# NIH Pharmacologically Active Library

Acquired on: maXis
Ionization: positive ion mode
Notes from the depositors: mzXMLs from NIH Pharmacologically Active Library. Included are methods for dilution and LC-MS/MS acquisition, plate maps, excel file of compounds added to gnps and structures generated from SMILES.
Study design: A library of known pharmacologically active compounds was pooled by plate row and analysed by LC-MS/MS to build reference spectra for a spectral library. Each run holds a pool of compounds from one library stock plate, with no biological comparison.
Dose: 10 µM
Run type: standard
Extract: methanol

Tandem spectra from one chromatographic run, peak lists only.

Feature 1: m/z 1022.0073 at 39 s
large (>30%): 101.942 / 195.812 / 604.772 / 732.754 / 822.590 / 866.635 / 942.525 / 943.977 / 944.966 / 945.020 | medium (5-30%): 532.320 / 623.470 / 731.919 / 747.281 / 750.560 / 794.318 / 798.289 / 949.295

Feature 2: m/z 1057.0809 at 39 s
large (>30%): 943.991 | medium (5-30%): 129.988 / 136.076 / 137.071 / 277.168 / 477.017 / 507.493 / 611.649 / 719.645 / 755.744 / 872.552 / 873.275 / 941.877 / 944.987 / 945.033 / 945.962 / 995.953 / 1039.958

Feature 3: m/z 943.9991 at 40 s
large (>30%): 596.947 / 673.984 / 725.879 / 727.645 / 943.988 | medium (5-30%): 501.480 / 626.695 / 631.713 / 652.725 / 740.024 / 794.576 / 923.950

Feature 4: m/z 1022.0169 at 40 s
large (>30%): 943.988 | medium (5-30%): 448.977 / 629.728 / 654.186 / 655.724 / 756.559 / 772.674 / 785.585 / 824.715 / 832.014 / 873.722 / 895.310 / 940.479 / 943.784 / 944.985 / 945.974 / 946.917 / 1006.982

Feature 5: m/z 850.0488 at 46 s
large (>30%): 807.997 | medium (5-30%): 347.899 / 361.805 / 368.984 / 388.807 / 483.000 / 491.819 / 531.159 / 563.972 / 583.966 / 675.943 / 675.990 / 695.981 / 706.369 / 746.960 / 789.456 / 808.149 / 809.016

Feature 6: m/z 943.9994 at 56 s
large (>30%): 943.995 | medium (5-30%): 371.232 / 450.839 / 470.851 / 498.476 / 499.476 / 517.088 / 528.955 / 562.682 / 567.764 / 612.698 / 619.872 / 679.555 / 711.090 / 741.963 / 746.666 / 902.028 / 917.662

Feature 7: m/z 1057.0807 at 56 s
large (>30%): 136.070 / 656.881 / 797.203 / 880.010 / 895.935 / 943.985 | medium (5-30%): 422.817 / 604.933 / 612.836 / 688.294 / 709.886 / 789.735 / 832.541 / 898.016 / 913.632 / 944.652 / 944.995 / 977.919

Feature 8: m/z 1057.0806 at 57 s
large (>30%): 136.070 / 943.989 | medium (5-30%): 114.099 / 137.076 / 393.302 / 548.067 / 550.231 / 635.987 / 719.997 / 751.634 / 788.645 / 859.011 / 897.503 / 922.044 / 944.193 / 945.020 / 950.485 / 995.940

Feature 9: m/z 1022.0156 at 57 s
large (>30%): 101.954 / 415.790 / 451.951 / 486.857 / 714.161 / 944.005 / 944.996 | medium (5-30%): 568.766 / 572.807 / 577.088 / 624.758 / 663.688 / 804.808 / 833.558 / 857.262 / 905.014 / 918.464 / 1007.979

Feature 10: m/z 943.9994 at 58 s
large (>30%): 107.967 / 133.980 / 148.134 / 315.244 / 484.940 / 498.978 / 600.921 / 624.042 / 701.701 / 734.900 / 795.822 / 810.584 / 829.971 | medium (5-30%): 884.628

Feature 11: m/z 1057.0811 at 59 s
large (>30%): 136.074 / 943.995 / 944.958 / 945.002 | medium (5-30%): 137.069 / 140.068 / 409.125 / 655.780 / 677.693 / 789.976 / 826.528 / 838.750 / 877.096 / 887.952 / 939.588 / 943.148 / 945.962 / 995.951

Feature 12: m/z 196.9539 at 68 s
large (>30%): 101.952 / 105.993 / 108.081 / 123.000 / 138.947 / 156.962 / 174.978

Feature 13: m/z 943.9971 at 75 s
large (>30%): 442.481 / 943.995 | medium (5-30%): 107.967 / 364.992 / 507.488 / 507.861 / 547.783 / 561.786 / 569.364 / 589.645 / 593.804 / 618.243 / 660.738 / 662.674 / 742.696 / 811.672 / 865.065 / 936.570

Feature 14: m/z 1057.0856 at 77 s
large (>30%): 136.072 / 709.812 / 943.994 / 945.012 | medium (5-30%): 137.067 / 463.191 / 558.700 / 623.142 / 649.764 / 698.688 / 719.950 / 737.665 / 739.374 / 805.463 / 832.823 / 884.006 / 943.753 / 1039.945

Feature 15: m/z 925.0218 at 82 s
large (>30%): 922.012 / 923.013 | medium (5-30%): 453.944 / 565.955 / 677.970 / 789.988 / 790.998

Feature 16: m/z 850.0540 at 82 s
large (>30%): 236.976 / 359.012 / 362.968 / 366.846 / 468.164 / 514.746 / 583.970 / 594.799 / 627.961 / 661.675 / 675.987 / 676.983 / 695.026 / 695.965 / 807.993 / 808.975 / 809.014 / 811.020

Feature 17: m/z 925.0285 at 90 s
large (>30%): 922.008 / 923.014 | medium (5-30%): 321.928 / 657.971 / 677.987 / 789.987 | small (<5%): 790.993

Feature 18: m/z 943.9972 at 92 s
large (>30%): 629.698 / 943.993 | medium (5-30%): 147.993 / 424.468 / 433.989 / 511.721 / 532.844 / 540.836 / 612.018 / 628.894 / 685.711 / 729.868 / 745.133 / 762.675 / 902.010 / 925.141 / 930.088 | small (<5%): 507.501

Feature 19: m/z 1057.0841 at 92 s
large (>30%): 943.992 / 944.998 | medium (5-30%): 136.068 / 137.076 / 139.080 / 305.224 / 493.272 / 540.451 / 709.027 / 731.676 / 773.808 / 791.946 / 795.714 / 853.524 / 941.479 / 946.286 / 951.338 / 986.027

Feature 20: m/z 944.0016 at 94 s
large (>30%): 527.080 / 609.809 / 686.859 / 694.753 / 715.816 / 730.611 / 944.003 | medium (5-30%): 424.480 / 471.154 / 522.738 / 548.127 / 620.913 / 733.627 / 774.667 / 862.053 / 921.966

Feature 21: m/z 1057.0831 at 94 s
large (>30%): 136.073 / 498.689 / 682.276 / 803.087 / 909.618 / 943.994 / 944.970 / 945.014 / 945.962 | medium (5-30%): 138.180 / 669.804 / 698.688 / 772.712 / 859.326 / 863.526 / 934.403 / 946.984 / 995.915

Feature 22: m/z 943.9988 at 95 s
large (>30%): 185.039 / 226.937 / 268.208 / 349.200 / 407.854 / 502.800 / 516.478 / 545.972 / 587.284 / 630.847 / 674.231 / 689.626 / 689.726 / 713.343 / 763.847 / 768.066 / 829.994 / 933.916

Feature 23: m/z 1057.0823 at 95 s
large (>30%): 136.069 / 943.992 | medium (5-30%): 122.064 / 137.083 / 140.066 / 142.051 / 521.329 / 617.293 / 642.796 / 686.228 / 688.038 / 728.471 / 732.366 / 746.818 / 852.996 / 934.385 / 943.362 / 945.982

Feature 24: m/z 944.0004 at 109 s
large (>30%): 943.992 | medium (5-30%): 285.177 / 300.886 / 502.818 / 507.690 / 527.815 / 554.984 / 562.729 / 577.743 / 631.157 / 677.926 / 687.834 / 719.634 / 747.150 / 781.634 / 789.975 / 901.992 / 922.000

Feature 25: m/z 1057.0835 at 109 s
large (>30%): 136.071 / 943.986 | medium (5-30%): 99.992 / 136.892 / 560.720 / 563.943 / 599.550 / 611.038 / 684.773 / 692.645 / 780.605 / 805.576 / 944.069 / 944.437 / 944.915 / 944.981 / 961.259 / 977.881

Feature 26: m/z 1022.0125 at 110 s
large (>30%): 640.774 / 776.157 / 872.927 / 943.978 / 945.015 / 959.021 / 1005.907 | medium (5-30%): 413.262 / 418.905 / 455.389 / 588.809 / 655.417 / 722.991 / 723.682 / 824.703 / 926.970 / 946.004 / 1002.961

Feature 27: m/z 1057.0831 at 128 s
large (>30%): 136.072 / 943.989 | medium (5-30%): 223.091 / 257.879 / 296.120 / 343.374 / 442.778 / 444.866 / 494.153 / 604.870 / 676.409 / 757.890 / 811.724 / 850.719 / 944.986 / 946.000 / 1009.959 / 1014.943

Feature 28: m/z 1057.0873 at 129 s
large (>30%): 136.070 / 665.290 / 943.990 / 945.000 | medium (5-30%): 138.050 / 415.182 / 468.014 / 491.829 / 579.741 / 651.831 / 811.253 / 900.661 / 944.101 / 945.059 / 945.186 / 946.085 / 950.100 / 1040.941

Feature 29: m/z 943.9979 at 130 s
large (>30%): 943.990 | medium (5-30%): 415.848 / 442.996 / 498.605 / 533.938 / 585.217 / 606.742 / 610.646 / 662.018 / 680.111 / 695.168 / 728.660 / 765.069 / 774.994 / 805.978 / 837.667 / 878.996 / 901.993

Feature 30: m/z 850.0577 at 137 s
large (>30%): 135.054 / 137.064 / 411.936 / 451.951 / 481.973 / 512.897 / 523.959 / 563.967 / 589.848 / 601.058 / 622.060 / 675.956 / 683.785 / 723.682 / 807.713 / 807.977 / 808.026 / 808.994

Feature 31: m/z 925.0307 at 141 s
large (>30%): 922.008 / 923.010 | medium (5-30%): 250.913 / 565.961 / 677.985 / 789.990 | small (<5%): 678.978

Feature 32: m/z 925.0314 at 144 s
large (>30%): 922.008 / 923.006 | medium (5-30%): 677.967 / 677.984 / 789.990

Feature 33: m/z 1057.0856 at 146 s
large (>30%): 136.072 / 943.990 | medium (5-30%): 67.997 / 494.059 / 586.773 / 715.656 / 744.910 / 826.076 / 865.170 / 871.722 / 901.980 / 922.068 / 944.987 / 945.074 / 946.027 / 946.984 / 969.924 / 1040.914

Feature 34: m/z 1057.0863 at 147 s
large (>30%): 136.072 / 140.066 / 158.964 / 943.997 | medium (5-30%): 46.959 / 565.196 / 586.753 / 635.966 / 668.655 / 726.753 / 768.623 / 782.714 / 785.880 / 893.880 / 940.533 / 945.001 / 949.711 / 1039.918

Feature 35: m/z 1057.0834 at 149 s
large (>30%): 136.073 / 943.977 | medium (5-30%): 137.074 / 138.082 / 139.950 / 140.065 / 385.013 / 440.811 / 498.089 / 512.464 / 728.783 / 920.636 / 924.560 / 944.117 / 944.973 / 945.021 / 945.961 / 968.908

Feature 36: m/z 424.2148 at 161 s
large (>30%): 152.030 / 216.055 / 234.067 | medium (5-30%): 89.942 / 103.897 / 117.082 / 133.978 / 170.047 / 196.005 / 198.042 / 199.042 / 216.124 / 217.056 / 220.043 / 233.152 / 267.143 / 311.112 / 314.209

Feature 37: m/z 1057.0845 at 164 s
large (>30%): 136.072 / 943.995 / 945.011 | medium (5-30%): 137.074 / 137.146 / 246.138 / 612.634 / 661.772 / 683.618 / 717.724 / 753.584 / 772.049 / 809.451 / 810.708 / 944.120 / 945.970 / 946.018 / 989.988

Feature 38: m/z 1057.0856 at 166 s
large (>30%): 136.075 / 943.985 / 943.992 / 945.003 | medium (5-30%): 135.003 / 136.046 / 137.076 / 211.923 / 295.193 / 444.887 / 493.958 / 538.870 / 672.862 / 789.215 / 791.677 / 861.638 / 923.925 / 977.919

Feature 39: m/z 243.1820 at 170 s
large (>30%): 102.090 / 123.118 | medium (5-30%): 51.079 / 56.061 / 95.088 / 101.962 / 102.115 / 103.097 / 105.074 / 108.093 / 128.108 / 134.973 / 150.105 / 166.957 / 181.005 / 184.173 / 198.930 / 234.955

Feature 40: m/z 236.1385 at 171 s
large (>30%): 80.063 / 105.030 / 119.087 / 122.056 / 130.995 / 132.077 / 133.074 / 136.013 / 140.028 / 150.984 / 151.079 / 162.997 / 168.018 / 177.063 / 218.131 | medium (5-30%): 139.003 / 148.049 / 216.936

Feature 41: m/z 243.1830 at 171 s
large (>30%): 102.090 | medium (5-30%): 94.950 / 95.083 / 102.014 / 121.098 / 123.116 / 124.116 / 128.107 / 134.936 / 139.137 / 158.961 / 184.166 / 239.975 / 240.123 | small (<5%): 79.872 / 159.019 / 171.102 / 202.871

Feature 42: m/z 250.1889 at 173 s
large (>30%): 116.105 / 126.058 / 145.049 / 188.080 / 202.104 | medium (5-30%): 102.089 / 123.116 / 124.126 / 134.959 / 142.132 / 152.947 / 174.935 / 180.919 / 190.120 / 194.908 / 198.932 / 198.986 / 218.130

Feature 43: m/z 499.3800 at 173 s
large (>30%): 116.010 / 116.105 / 117.107 / 118.937 / 145.051 / 145.075 / 159.122 / 184.169 / 202.105 / 215.908 / 230.020 / 266.925 / 302.197 / 399.281 / 399.344 / 418.428 / 443.268 | medium (5-30%): 346.905

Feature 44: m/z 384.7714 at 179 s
large (>30%): 102.090 / 202.102 | medium (5-30%): 123.121 / 128.105 / 132.856 / 145.049 / 168.992 / 203.058 / 203.115 / 241.149 / 283.074 / 284.200 / 285.194 / 303.186 / 309.135 / 325.230 / 349.147 / 365.897

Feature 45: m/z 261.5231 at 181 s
large (>30%): 102.091 / 116.105 / 123.117 / 145.050 / 202.106 | medium (5-30%): 95.080 / 101.022 / 110.091 / 117.110 / 142.116 / 143.064 / 143.087 / 166.158 / 169.096 / 192.879 / 232.032 / 234.958 / 255.074

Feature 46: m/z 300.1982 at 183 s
large (>30%): 143.093 / 202.106 | medium (5-30%): 99.044 / 102.093 / 113.123 / 115.040 / 115.062 / 123.116 / 126.056 / 129.116 / 131.007 / 133.003 / 144.071 / 145.051 / 170.077 / 203.135 / 216.123 / 227.133

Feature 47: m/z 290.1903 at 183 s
large (>30%): 101.024 / 102.090 / 107.071 / 123.116 / 128.071 / 128.107 / 143.090 / 144.106 / 145.046 / 162.073 / 167.075 / 188.925 / 202.105 / 203.105 / 228.119 | medium (5-30%): 146.048 / 204.115 / 246.147

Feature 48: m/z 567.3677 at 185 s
large (>30%): 121.102 / 202.107 / 324.216 / 485.282 / 486.288 / 567.367 | medium (5-30%): 135.971 / 145.049 / 203.104 / 228.122 / 241.146 / 245.152 / 284.178 / 284.207 / 320.876 / 410.833 / 429.114 / 511.946

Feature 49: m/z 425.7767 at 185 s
large (>30%): 184.138 / 202.105 / 228.126 / 245.151 / 285.181 | medium (5-30%): 102.089 / 123.116 / 142.018 / 143.092 / 145.045 / 156.104 / 182.047 / 185.103 / 229.140 / 234.982 / 284.175 / 290.906 / 297.691

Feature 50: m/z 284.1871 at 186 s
large (>30%): 102.088 / 123.117 / 143.092 / 145.049 / 202.105 | medium (5-30%): 101.020 / 103.095 / 121.100 / 126.052 / 138.157 / 146.050 / 155.071 / 156.101 / 159.095 / 194.992 / 198.117 / 216.989 / 217.085

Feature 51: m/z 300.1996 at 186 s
large (>30%): 102.090 / 123.117 / 124.116 / 145.047 / 159.063 / 202.106 / 216.123 | medium (5-30%): 74.959 / 99.042 / 101.018 / 115.030 / 143.090 / 168.170 / 179.071 / 190.065 / 203.112 / 229.128 / 246.907

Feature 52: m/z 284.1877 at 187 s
large (>30%): 145.047 / 202.106 / 228.124 | medium (5-30%): 99.043 / 102.084 / 110.097 / 124.121 / 126.056 / 132.045 / 143.092 / 144.065 / 154.084 / 166.153 / 203.108 / 205.979 / 214.011 / 223.088 / 251.125

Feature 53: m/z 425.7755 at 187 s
large (>30%): 184.132 / 202.106 / 285.184 | medium (5-30%): 123.129 / 145.054 / 156.099 / 167.106 / 168.047 / 184.971 / 265.169 / 284.173 / 287.177 / 297.684 / 304.199 / 324.219 / 337.853 / 368.262 / 385.232

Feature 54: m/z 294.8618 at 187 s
large (>30%): 99.046 / 101.022 / 101.952 / 102.089 / 123.077 / 123.118 / 145.047 / 146.049 / 163.152 / 190.073 / 191.083 / 202.106 / 216.132 / 219.078 | medium (5-30%): 93.051 / 209.126 / 217.129 / 245.160

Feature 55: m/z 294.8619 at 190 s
large (>30%): 99.042 / 102.091 / 123.117 / 126.055 / 143.089 / 145.049 / 191.085 / 202.106 / 216.122 / 219.076 / 227.136 | medium (5-30%): 91.994 / 95.909 / 102.047 / 159.061 / 167.096 / 228.118 / 245.153

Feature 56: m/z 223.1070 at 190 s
large (>30%): 121.041 / 144.041 / 151.050 / 167.070 / 178.067 / 182.069 / 183.062 / 185.067 / 195.092 / 199.086 / 205.076 / 206.060 / 206.087 | medium (5-30%): 157.071 / 191.074 / 196.072 / 213.066

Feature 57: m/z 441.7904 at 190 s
large (>30%): 123.113 / 267.078 / 279.078 / 283.069 / 284.078 / 295.065 / 297.084 / 323.105 / 358.140 | medium (5-30%): 102.089 / 195.131 / 255.069 / 264.068 / 265.072 / 271.070 / 288.091 / 294.060 / 366.147

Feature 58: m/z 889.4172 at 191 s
large (>30%): 358.136 / 445.208 | medium (5-30%): 175.098 / 203.984 / 230.851 / 271.075 / 298.083 / 312.029 / 323.099 / 324.108 / 333.270 / 359.140 / 371.143 / 384.156 / 446.205 / 447.219 / 467.200 / 502.586

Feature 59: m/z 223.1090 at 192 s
large (>30%): 121.039 / 141.068 / 144.043 / 154.064 / 167.071 / 178.064 / 179.065 / 185.070 / 191.070 / 195.091 / 197.069 / 205.075 / 206.064 / 206.082 / 207.068 / 209.069 / 221.071 | medium (5-30%): 169.074

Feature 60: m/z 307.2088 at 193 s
large (>30%): 99.044 / 116.104 / 123.117 / 145.048 / 159.062 / 202.108 | medium (5-30%): 67.993 / 74.035 / 96.088 / 123.073 / 126.056 / 140.139 / 146.114 / 181.065 / 200.142 / 203.115 / 216.125 / 227.888
